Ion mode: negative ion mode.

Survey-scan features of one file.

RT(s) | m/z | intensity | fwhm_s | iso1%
1014 | 437.339 | 5.1e2 | 3 | 30
1014 | 199.848 | 6.8e1 | 5 | -
1014 | 805.615 | 6.7e1 | 26 | -
1015 | 437.341 | 4.3e2 | 5 | 36
1018 | 685.375 | 5.7e2 | 5 | 36
1018 | 783.459 | 2.6e2 | 5 | 35
1018 | 725.404 | 5.6e1 | 3 | 44
1018 | 485.282 | 4.5e1 | 18 | -
1019 | 792.490 | 4.5e3 | 4 | 26
1019 | 679.400 | 9.3e2 | 5 | 40
1019 | 639.373 | 2.2e2 | 5 | 40
1019 | 1537.987 | 2.0e2 | 3 | 89
1019 | 1491.985 | 1.5e2 | 4 | 110
1019 | 513.306 | 8.4e1 | 4 | -
1019 | 765.432 | 7.3e1 | 4 | -
1019 | 249.187 | 6.8e1 | 4 | -
1019 | 613.325 | 6.5e1 | 4 | -
1019 | 819.473 | 5.5e1 | 6 | -
1019 | 719.431 | 1.3e3 | 5 | 45
1019 | 745.482 | 6.1e2 | 5 | 44
1019 | 112.985 | 1.6e2 | 89 | -
1019 | 845.418 | 1.1e2 | 4 | 49
1019 | 837.495 | 9.1e1 | 4 | -
1019 | 277.215 | 8.7e1 | 4 | -
1019 | 737.355 | 5.3e1 | 5 | -
1020 | 781.462 | 5.1e2 | 5 | 53
1020 | 808.482 | 1.5e2 | 5 | 49
1020 | 979.557 | 9.3e1 | 4 | 56
1020 | 755.412 | 7.1e1 | 6 | 43
1020 | 653.351 | 6.1e1 | 3 | -
1020 | 655.358 | 5.7e1 | 4 | -
1020 | 739.341 | 4.4e1 | 3 | -
1020 | 621.357 | 4.3e1 | 6 | -
1021 | 980.582 | 4.6e1 | 6 | -
1021 | 715.376 | 4.5e1 | 4 | -
1021 | 683.498 | 4.8e1 | 6 | -
1022 | 495.346 | 1.1e2 | 3 | -
1022 | 572.425 | 5.7e1 | 5 | 43
1022 | 100.931 | 2.9e2 | 163 | -
1022 | 935.571 | 1.5e2 | 3 | 47
